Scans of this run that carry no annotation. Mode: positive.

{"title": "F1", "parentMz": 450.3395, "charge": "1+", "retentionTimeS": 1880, "peaks": [[99.0353, 15.3], [100.1322, 10.6], [141.1349, 30.5], [151.1208, 12.5], [278.2282, 7.9], [290.0764, 15.3], [291.1020, 15.0], [292.2413, 19.2], [293.8233, 26.8], [308.0423, 9.1], [309.1773, 15.9], [310.1625, 10.1], [324.0578, 10.0], [334.0136, 29.9], [339.2759, 7.2], [349.7656, 12.6], [364.9501, 22.2], [368.2538, 8.0], [368.9496, 10.5], [370.2397, 7.3], [375.0004, 11.0], [378.2325, 8.9], [386.1734, 9.2], [387.4171, 16.5], [390.0754, 52.4], [391.2550, 75.1], [392.0284, 33.6], [393.0663, 21.3], [394.1176, 7.2], [405.1997, 7.6], [406.4594, 7.3], [412.8698, 7.8], [414.1518, 32.7], [432.3764, 100.0], [433.2993, 64.8], [433.9487, 16.3]]}

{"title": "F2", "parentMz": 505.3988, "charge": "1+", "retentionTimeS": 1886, "peaks": [[219.1646, 9.4], [253.1575, 12.5], [307.3313, 8.6], [309.1769, 9.8], [317.2200, 13.7], [329.3713, 18.8], [330.1577, 10.1], [331.3092, 8.3], [332.3745, 11.2], [349.3188, 7.5], [352.1292, 7.4], [386.9666, 11.5], [389.0541, 13.1], [389.9222, 16.2], [393.0371, 17.9], [409.0746, 9.4], [417.2663, 17.0], [420.3083, 11.6], [421.1192, 20.5], [431.1117, 9.7], [444.8222, 37.3], [445.5041, 11.4], [447.1082, 66.3], [447.8338, 20.2], [453.0170, 13.8], [460.6811, 12.0], [461.3645, 8.7], [463.5649, 11.9], [469.3887, 14.3], [470.3635, 7.3], [486.5862, 30.5], [487.4188, 100.0], [488.3317, 27.0], [493.8820, 13.1], [496.7937, 85.8], [497.5304, 37.6]]}

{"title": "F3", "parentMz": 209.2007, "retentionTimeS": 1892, "peaks": [[100.0690, 5.9], [139.0712, 20.6], [148.9832, 100.0], [153.1542, 4.5], [166.9541, 53.8], [182.1615, 24.5], [190.9933, 80.5]]}

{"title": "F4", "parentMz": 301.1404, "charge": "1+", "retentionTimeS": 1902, "peaks": [[132.9713, 4.2], [171.0674, 6.7], [227.1682, 5.7], [242.9749, 10.7], [245.0411, 100.0], [254.2240, 5.5], [255.2715, 4.4], [257.2931, 5.7], [259.1210, 15.2], [273.0057, 6.1], [283.2271, 9.7], [284.2551, 7.3], [285.0847, 6.6]]}

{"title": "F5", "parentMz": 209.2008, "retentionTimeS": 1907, "peaks": [[139.1096, 23.5], [148.9649, 100.0], [153.1579, 5.3], [166.9742, 48.7], [182.2183, 21.2], [190.1750, 7.1], [191.0133, 74.9]]}

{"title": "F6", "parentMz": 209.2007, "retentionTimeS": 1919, "peaks": [[100.1251, 6.2], [139.1362, 24.6], [149.0066, 100.0], [153.1663, 4.3], [167.0137, 54.5], [182.1896, 21.9], [191.0820, 81.8]]}

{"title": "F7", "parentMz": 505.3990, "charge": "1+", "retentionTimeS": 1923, "peaks": [[237.0014, 6.7], [251.0784, 5.0], [253.0422, 14.0], [281.8879, 5.9], [329.2729, 15.0], [331.1815, 6.1], [332.2069, 5.2], [349.2105, 7.7], [361.8510, 8.8], [363.4114, 7.6], [377.0243, 10.1], [386.7865, 14.7], [387.9192, 10.8], [389.1130, 7.1], [403.3735, 6.0], [409.0709, 6.1], [417.2226, 9.7], [420.0494, 17.4], [420.7482, 15.9], [421.3660, 6.5], [423.0053, 9.4], [445.1757, 26.8], [446.2410, 24.6], [447.1148, 34.8], [447.9769, 8.1], [449.2963, 5.3], [459.4662, 6.7], [463.2765, 8.4], [467.2341, 5.0], [469.3987, 9.7], [470.1906, 7.5], [477.2938, 7.8], [487.3622, 75.1], [488.4570, 38.7], [497.0055, 100.0], [497.9272, 5.4]]}

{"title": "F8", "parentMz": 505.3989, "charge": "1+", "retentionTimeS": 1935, "peaks": [[211.1252, 6.4], [223.1871, 6.7], [253.0587, 8.1], [267.2932, 5.9], [277.1028, 6.8], [329.2937, 9.5], [335.3197, 5.9], [339.1485, 6.4], [360.0175, 5.5], [362.8639, 7.8], [385.1118, 7.3], [386.7097, 10.4], [387.7707, 10.4], [389.1691, 17.9], [391.3470, 6.5], [392.7661, 8.2], [393.4608, 5.2], [399.0113, 8.3], [399.8191, 9.8], [420.0316, 12.7], [421.0740, 12.6], [429.4500, 10.3], [443.3191, 7.7], [443.9826, 5.4], [445.1734, 19.8], [446.1545, 9.5], [447.2194, 64.8], [449.2390, 14.1], [463.1417, 16.3], [464.1356, 5.4], [475.2852, 6.5], [477.4364, 7.8], [487.1663, 82.7], [488.1861, 15.7], [488.9934, 5.8], [496.8937, 100.0]]}

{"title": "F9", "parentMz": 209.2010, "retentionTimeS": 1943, "peaks": [[139.1455, 23.7], [149.0074, 100.0], [166.9677, 52.4], [182.1622, 29.2], [190.9787, 78.9]]}

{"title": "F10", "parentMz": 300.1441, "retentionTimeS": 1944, "peaks": [[114.0680, 21.4], [125.1483, 16.5], [139.0189, 34.9], [156.1719, 18.4], [204.0304, 24.5], [240.1903, 77.7], [245.0079, 26.8], [254.7152, 19.2], [282.2519, 80.0], [283.2957, 100.0]]}

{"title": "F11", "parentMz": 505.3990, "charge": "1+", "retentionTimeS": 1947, "peaks": [[239.1660, 5.3], [252.9858, 15.4], [307.0414, 6.2], [309.1051, 6.9], [329.1537, 7.5], [330.2821, 8.8], [347.1213, 6.2], [349.9367, 5.3], [384.8524, 8.8], [386.9669, 28.9], [388.9326, 7.7], [405.0088, 5.5], [409.9352, 6.0], [411.3240, 11.9], [416.0407, 5.2], [417.2183, 5.4], [420.0807, 11.3], [420.9569, 10.7], [423.0720, 4.6], [429.0904, 14.6], [436.8914, 5.8], [445.1574, 27.9], [446.0609, 8.5], [447.1213, 29.6], [447.9517, 6.7], [456.7574, 5.7], [459.2108, 4.8], [461.1829, 9.8], [462.4917, 3.9], [463.1711, 6.2], [464.1347, 4.2], [469.2735, 7.8], [487.2693, 56.8], [488.3288, 26.2], [497.0663, 100.0], [505.3947, 69.4]]}

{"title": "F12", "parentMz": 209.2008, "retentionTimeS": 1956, "peaks": [[139.1507, 26.3], [149.0074, 100.0], [153.1432, 3.2], [167.0344, 52.4], [182.1539, 21.4], [191.0003, 81.6]]}

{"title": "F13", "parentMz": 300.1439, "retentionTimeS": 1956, "peaks": [[189.0943, 30.2], [209.2661, 11.9], [211.1852, 16.1], [240.3013, 65.6], [243.2647, 13.5], [258.2532, 28.1], [264.2193, 19.8], [283.2719, 100.0]]}

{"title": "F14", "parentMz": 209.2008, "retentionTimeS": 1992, "peaks": [[100.1367, 5.8], [139.1050, 20.3], [149.0297, 100.0], [153.1584, 4.1], [166.9851, 52.0], [182.1547, 24.5], [191.0345, 74.0]]}

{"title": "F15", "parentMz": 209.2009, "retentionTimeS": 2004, "peaks": [[139.0741, 25.6], [149.0317, 100.0], [153.1990, 5.2], [167.0096, 53.5], [182.1993, 26.1], [190.9800, 82.8]]}

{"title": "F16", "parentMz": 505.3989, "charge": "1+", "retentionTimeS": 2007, "peaks": [[174.1497, 6.6], [252.8922, 18.7], [266.2580, 8.8], [317.1864, 6.0], [329.3068, 12.8], [341.1003, 7.1], [342.8532, 6.8], [349.1302, 6.8], [356.3461, 6.9], [386.9708, 13.9], [389.1319, 6.6], [398.8745, 5.5], [409.2466, 5.8], [411.2534, 10.1], [417.4240, 6.2], [420.9639, 20.3], [421.9971, 5.5], [423.3792, 11.5], [428.9164, 13.8], [431.2787, 5.5], [437.4459, 7.0], [442.1125, 5.5], [443.2384, 7.5], [445.1759, 29.7], [445.9075, 29.7], [447.1476, 35.4], [448.0261, 7.7], [461.0633, 17.4], [462.0299, 5.0], [469.4305, 20.6], [470.0878, 6.1], [486.4834, 20.8], [487.4356, 60.5], [488.4525, 16.4], [496.7665, 100.0], [497.4962, 23.8]]}

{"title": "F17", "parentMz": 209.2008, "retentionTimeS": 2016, "peaks": [[139.1066, 26.1], [148.9689, 100.0], [153.1875, 3.5], [166.9666, 51.8], [182.1402, 23.8], [190.9843, 80.5]]}

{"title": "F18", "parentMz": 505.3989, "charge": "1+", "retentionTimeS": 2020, "peaks": [[147.1470, 6.8], [174.1906, 5.9], [185.1721, 6.8], [253.1414, 18.5], [299.1602, 6.0], [306.7380, 6.1], [329.3033, 8.5], [331.3340, 5.5], [344.3198, 6.6], [349.1484, 6.4], [355.0714, 9.3], [369.9618, 6.1], [374.4362, 6.3], [378.2370, 9.5], [387.0796, 15.9], [388.9434, 17.3], [392.9605, 7.9], [411.3619, 18.1], [420.1737, 21.9], [421.0830, 7.1], [424.1709, 6.8], [429.1141, 6.8], [429.9225, 7.1], [437.1868, 5.6], [445.2984, 48.1], [447.0426, 52.2], [447.8248, 8.1], [462.5530, 6.9], [464.1589, 9.1], [468.8151, 9.1], [469.5010, 11.9], [481.2628, 8.7], [487.3268, 90.7], [488.2788, 47.2], [496.8746, 100.0], [497.5270, 33.1]]}

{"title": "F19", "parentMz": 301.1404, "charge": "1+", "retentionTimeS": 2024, "peaks": [[171.0804, 25.0], [173.0818, 19.4], [175.0100, 5.5], [218.0131, 6.3], [219.0234, 6.6], [233.1750, 4.9], [241.0324, 16.0], [243.0231, 13.4], [245.0815, 100.0], [257.2303, 7.5], [259.1646, 5.0], [283.2693, 6.8], [283.9554, 14.7]]}

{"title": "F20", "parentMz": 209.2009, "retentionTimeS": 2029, "peaks": [[100.1385, 4.8], [139.1029, 21.2], [148.9914, 100.0], [166.9979, 49.9], [182.1921, 23.4], [189.9176, 3.3], [191.0211, 84.1]]}

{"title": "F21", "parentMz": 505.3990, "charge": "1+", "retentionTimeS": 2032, "peaks": [[174.0773, 5.4], [175.1393, 8.2], [192.9890, 13.4], [211.1275, 10.8], [245.1109, 7.0], [253.0489, 15.9], [255.1621, 6.6], [259.1951, 5.3], [271.2035, 6.3], [309.1232, 9.2], [329.2617, 20.0], [348.4025, 6.6], [349.8159, 5.9], [361.7590, 14.1], [363.3010, 11.0], [367.3279, 10.6], [368.6904, 7.7], [384.8358, 13.4], [389.1733, 15.1], [420.0583, 27.3], [420.9286, 5.6], [429.2057, 10.9], [445.1908, 34.6], [446.3380, 23.4], [447.0676, 50.6], [447.9026, 9.6], [460.9919, 15.2], [463.2070, 21.9], [464.2154, 11.0], [469.4164, 20.3], [486.7025, 14.7], [487.3864, 75.1], [488.2989, 19.7], [495.2059, 7.8], [497.0791, 100.0], [498.1564, 5.4]]}

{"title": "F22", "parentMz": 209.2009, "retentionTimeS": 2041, "peaks": [[100.1109, 5.9], [139.1028, 25.2], [149.0359, 100.0], [167.0687, 50.3], [182.1947, 22.7], [191.0365, 81.2]]}

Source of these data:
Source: Homo sapiens
Study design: Plasma lipidomics of two patient cohorts sampled before and one hour after an intervention: exercise treadmill testing or a planned myocardial infarction. Each patient serves as their own control.
Extract: modified Folch chloroform/methanol
Method: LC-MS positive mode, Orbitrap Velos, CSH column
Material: plasma
Title: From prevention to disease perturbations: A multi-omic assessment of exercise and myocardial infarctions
